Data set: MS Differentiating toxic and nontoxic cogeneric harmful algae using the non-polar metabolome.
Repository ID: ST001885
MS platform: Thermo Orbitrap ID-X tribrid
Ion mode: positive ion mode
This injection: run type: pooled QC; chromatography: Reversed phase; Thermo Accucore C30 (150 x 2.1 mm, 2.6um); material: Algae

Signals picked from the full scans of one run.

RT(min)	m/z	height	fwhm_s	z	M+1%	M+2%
2.16	878.642	5.9e5	3	-	-	-
2.16	544.385	5.6e5	3	-	-	-
2.17	732.484	4.5e6	3	1	49	10
2.17	744.505	4.0e6	3	1	45	12
2.17	642.479	3.2e6	2	1	31	11
2.17	654.458	2.1e6	3	1	49	-
2.17	487.795	1.9e6	3	2	61	-
2.17	488.794	1.8e6	3	2	69	-
2.17	790.589	1.6e6	2	1	29	-
2.17	480.787	1.5e6	3	2	49	-
2.17	312.363	1.3e6	3	-	-	-
2.17	538.312	1.2e6	3	2	85	-
2.17	834.615	1.2e6	3	1	29	-
2.17	630.379	1.2e6	3	1	48	-
2.17	481.786	1.1e6	4	2	67	-
2.17	530.803	1.1e6	3	2	59	-
2.17	531.802	9.6e5	2	2	85	-
2.17	352.321	9.5e5	6	-	-	-
2.17	353.305	9.5e5	4	-	-	-
2.17	537.811	9.4e5	4	-	-	-
2.17	978.542	8.9e5	5	1	55	-
2.17	758.521	8.8e5	2	1	46	-
2.17	514.447	7.8e5	15	-	-	-
2.17	692.474	7.4e5	3	-	-	-
2.17	528.426	7.3e5	12	1	52	-
2.17	411.347	7.2e5	8	-	-	-
2.17	173.448	7.2e5	4	-	-	-
2.17	705.456	6.9e5	2	-	-	-
2.17	440.410	6.6e5	4	-	-	-
2.17	496.436	6.4e5	9	1	49	-
2.17	433.329	5.8e5	4	-	-	-
2.18	738.426	4.4e6	3	1	49	9
2.18	598.453	2.6e6	3	1	32	-
2.18	637.306	2.6e6	3	1	37	-
2.18	746.563	1.7e6	3	1	33	-
2.18	642.458	9.4e5	6	1	30	-
2.18	542.442	7.3e5	10	1	33	-
2.18	880.509	5.9e5	4	1	54	-
2.18	603.408	5.7e5	2	-	-	-
2.19	530.405	2.3e6	3	1	29	-
2.19	964.563	1.8e6	6	1	51	-
2.19	702.536	1.8e6	3	1	32	-
2.19	428.373	9.3e5	12	-	-	-
2.19	383.316	6.6e5	6	-	-	-
2.19	546.400	6.4e5	3	-	-	-
2.19	510.364	5.9e5	3	-	-	-
2.19	559.382	5.9e5	3	-	-	-
2.19	656.473	5.5e5	5	-	-	-
2.20	980.558	4.8e6	7	1	52	20
2.20	656.452	3.0e6	4	1	56	-
2.20	554.426	2.6e6	3	1	25	-
2.20	962.547	1.6e6	4	1	60	-
2.20	353.389	1.4e6	3	1	27	-
2.20	435.395	9.1e5	3	-	-	-
2.20	985.513	8.0e5	4	1	58	-
2.20	570.473	6.9e5	20	-	-	-
2.20	369.348	5.7e5	3	-	-	-
2.21	311.258	3.4e6	3	1	22	-
2.21	658.510	1.9e6	3	1	54	-
2.21	510.400	1.4e6	3	1	25	-
2.21	640.204	1.2e6	3	1	42	-
2.21	609.198	1.2e6	3	1	46	-
2.21	279.232	9.9e5	3	-	-	-
2.21	669.256	8.0e5	3	1	63	-
2.21	844.557	6.2e5	4	-	-	-
2.21	758.472	6.0e5	3	-	-	-
2.22	614.484	2.8e6	3	1	34	-
2.22	356.316	1.7e6	3	-	-	-
2.22	369.384	1.6e6	3	1	24	-
2.22	804.562	1.3e6	3	-	-	-
2.22	868.509	1.2e6	3	1	49	-
2.22	466.374	9.6e5	3	-	-	-
2.22	623.178	8.2e5	3	1	47	-
2.22	433.274	6.4e5	3	-	-	-
2.23	570.458	3.0e6	3	1	31	-
2.23	615.405	1.7e6	7	1	50	-
2.23	351.253	1.1e6	3	-	-	-
2.23	425.363	8.1e5	7	-	-	-
2.23	454.426	7.1e5	9	1	39	-
2.23	862.568	6.7e5	13	1	55	-
2.23	412.379	6.5e5	7	-	-	-
2.23	510.452	6.3e5	9	-	-	-
2.23	614.499	6.3e5	8	-	-	-
2.23	482.420	6.0e5	10	-	-	-
2.23	471.329	5.9e5	3	-	-	-
2.23	468.405	5.9e5	8	-	-	-
2.23	526.431	3.3e6	3	1	33	-
2.23	484.436	2.1e6	6	1	34	-
2.23	430.389	1.6e6	3	1	35	-
2.23	456.405	1.3e6	12	1	30	-
2.23	470.420	1.1e6	8	1	38	-
2.23	367.321	8.2e5	7	-	-	-
2.23	788.567	7.4e5	4	-	-	-
2.23	422.348	6.8e5	2	-	-	-
2.23	512.467	6.7e5	8	-	-	-
2.23	582.509	6.2e5	14	-	-	-
2.23	531.387	6.1e5	4	-	-	-
2.24	774.552	3.8e6	3	1	52	15
2.24	772.521	2.8e6	3	1	46	-
2.24	666.458	1.4e6	3	1	39	-
